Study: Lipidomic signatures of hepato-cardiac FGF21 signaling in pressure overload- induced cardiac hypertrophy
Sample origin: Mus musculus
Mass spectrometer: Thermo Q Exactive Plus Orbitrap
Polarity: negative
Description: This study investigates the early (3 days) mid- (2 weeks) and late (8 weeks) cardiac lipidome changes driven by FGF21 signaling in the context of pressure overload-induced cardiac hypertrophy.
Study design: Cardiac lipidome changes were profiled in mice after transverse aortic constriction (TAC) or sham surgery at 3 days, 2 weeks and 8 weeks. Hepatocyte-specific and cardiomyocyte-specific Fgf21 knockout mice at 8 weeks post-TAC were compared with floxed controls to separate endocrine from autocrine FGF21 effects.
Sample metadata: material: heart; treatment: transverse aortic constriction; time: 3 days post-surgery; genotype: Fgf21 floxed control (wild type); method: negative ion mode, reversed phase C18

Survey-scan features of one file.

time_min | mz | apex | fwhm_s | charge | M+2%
9.05 | 409.0310 | 6.6e4 | 9 | - | -
9.05 | 796.5462 | 6.5e4 | 5 | - | -
9.06 | 873.5685 | 9.8e4 | 17 | - | -
9.06 | 955.5094 | 9.0e4 | 16 | - | -
9.06 | 828.6325 | 8.7e4 | 11 | - | -
9.06 | 643.0408 | 8.2e4 | 14 | - | -
9.06 | 435.0277 | 8.1e4 | 30 | - | -
9.06 | 451.0219 | 6.5e4 | 11 | - | -
9.07 | 373.0111 | 1.3e5 | 37 | - | -
9.07 | 152.9956 | 1.3e5 | 5 | - | -
9.07 | 572.4822 | 1.3e5 | 9 | 1 | -
9.07 | 808.5507 | 1.1e5 | 9 | - | -
9.07 | 162.9976 | 9.5e4 | 35 | - | -
9.07 | 561.0371 | 9.2e4 | 31 | - | -
9.07 | 862.5607 | 8.9e4 | 21 | - | -
9.07 | 315.0280 | 8.0e4 | 28 | - | -
9.07 | 195.0065 | 7.9e4 | 27 | - | -
9.07 | 183.0064 | 7.2e4 | 62 | - | -
9.07 | 521.0442 | 7.1e4 | 11 | - | -
9.07 | 523.0403 | 7.0e4 | 5 | - | -
9.07 | 353.0048 | 6.5e4 | 11 | - | -
9.09 | 650.4985 | 2.9e5 | 7 | 1 | -
9.09 | 599.5015 | 2.6e5 | 8 | 1 | -
9.09 | 906.6231 | 6.9e4 | 7 | - | -
9.10 | 909.4599 | 1.7e5 | 7 | - | -
9.10 | 827.6289 | 1.4e5 | 11 | - | -
9.10 | 511.0401 | 9.4e4 | 77 | - | -
9.10 | 248.9991 | 9.4e4 | 37 | - | -
9.10 | 675.0471 | 9.0e4 | 40 | - | -
9.10 | 194.9877 | 8.2e4 | 35 | - | -
9.10 | 223.0194 | 7.5e4 | 64 | - | -
9.10 | 180.9907 | 7.1e4 | 11 | - | -
9.10 | 661.0318 | 7.0e4 | 41 | - | -
9.10 | 171.0064 | 6.5e4 | 26 | - | -
9.11 | 220.8868 | 1.1e5 | 8 | - | -
9.11 | 383.0157 | 1.0e5 | 43 | - | -
9.11 | 533.0427 | 9.3e4 | 43 | - | -
9.11 | 331.0030 | 8.9e4 | 41 | - | -
9.11 | 336.9936 | 8.4e4 | 14 | - | -
9.11 | 536.5053 | 7.8e4 | 6 | - | -
9.11 | 335.0142 | 7.8e4 | 28 | - | -
9.11 | 199.0015 | 7.4e4 | 16 | - | -
9.11 | 179.0115 | 6.5e4 | 13 | - | -
9.12 | 333.0186 | 1.1e5 | 11 | - | -
9.12 | 455.0144 | 1.1e5 | 13 | - | -
9.12 | 864.6137 | 9.9e4 | 10 | - | -
9.12 | 389.0064 | 7.5e4 | 14 | - | -
9.12 | 187.1060 | 6.7e4 | 9 | - | -
9.12 | 459.0280 | 6.7e4 | 34 | - | -
9.14 | 259.0011 | 1.8e5 | 33 | - | -
9.14 | 401.0060 | 9.2e4 | 36 | - | -
9.14 | 367.0041 | 9.1e4 | 31 | - | -
9.14 | 264.9909 | 8.3e4 | 42 | - | -
9.14 | 339.2004 | 6.8e4 | 30 | - | -
9.14 | 236.9987 | 6.8e4 | 11 | - | -
9.14 | 597.0189 | 6.7e4 | 36 | - | -
9.14 | 266.9900 | 6.6e4 | 26 | - | -
9.15 | 215.0130 | 6.7e4 | 40 | - | -
9.16 | 218.9881 | 1.3e5 | 7 | - | -
9.16 | 245.0042 | 8.5e4 | 13 | - | -
9.16 | 473.2831 | 8.1e4 | 14 | - | -
9.16 | 1328.0514 | 7.8e4 | 7 | - | -
9.16 | 625.0502 | 6.9e4 | 11 | - | -
9.17 | 860.4552 | 2.6e5 | 8 | 1 | 19
9.17 | 411.0102 | 8.9e4 | 5 | - | -
9.17 | 297.1629 | 8.8e4 | 18 | - | -
9.17 | 212.9102 | 8.1e4 | 8 | - | -
9.17 | 639.0291 | 7.6e4 | 10 | - | -
9.17 | 451.0028 | 6.9e4 | 15 | - | -
9.17 | 403.0225 | 6.7e4 | 9 | - | -
9.18 | 589.0320 | 7.2e4 | 20 | - | -
9.18 | 709.0331 | 6.8e4 | 7 | - | -
9.18 | 635.0541 | 6.6e4 | 15 | - | -
9.19 | 152.9956 | 1.1e5 | 3 | - | -
9.19 | 934.4311 | 1.1e5 | 6 | - | -
9.19 | 413.0260 | 8.3e4 | 18 | - | -
9.19 | 477.0381 | 8.0e4 | 10 | - | -
9.19 | 473.0059 | 7.1e4 | 8 | - | -
9.19 | 862.5970 | 6.6e4 | 7 | - | -
9.20 | 349.0135 | 1.1e5 | 6 | - | -
9.20 | 969.5734 | 8.8e4 | 6 | - | -
9.20 | 289.0117 | 8.6e4 | 16 | - | -
9.20 | 431.0162 | 8.5e4 | 8 | - | -
9.20 | 230.9882 | 7.5e4 | 7 | - | -
9.20 | 216.9923 | 7.3e4 | 9 | - | -
9.20 | 859.5315 | 7.2e4 | 6 | - | -
9.20 | 599.0353 | 7.0e4 | 7 | - | -
9.20 | 619.0216 | 6.6e4 | 9 | - | -
9.21 | 838.5966 | 1.5e5 | 13 | - | -
9.21 | 1003.5226 | 1.3e5 | 11 | 1 | -
9.21 | 559.0408 | 9.5e4 | 7 | - | -
9.21 | 503.0157 | 8.7e4 | 7 | - | -
9.21 | 523.0404 | 8.2e4 | 7 | - | -
9.21 | 613.0142 | 8.2e4 | 9 | - | -
9.21 | 517.0318 | 7.8e4 | 9 | - | -
9.21 | 334.9979 | 7.5e4 | 6 | - | -
9.21 | 509.0445 | 6.4e4 | 14 | - | -
9.22 | 159.9776 | 1.4e5 | 16 | - | -
9.22 | 331.0228 | 1.1e5 | 9 | - | -
9.22 | 363.0294 | 1.0e5 | 13 | - | -
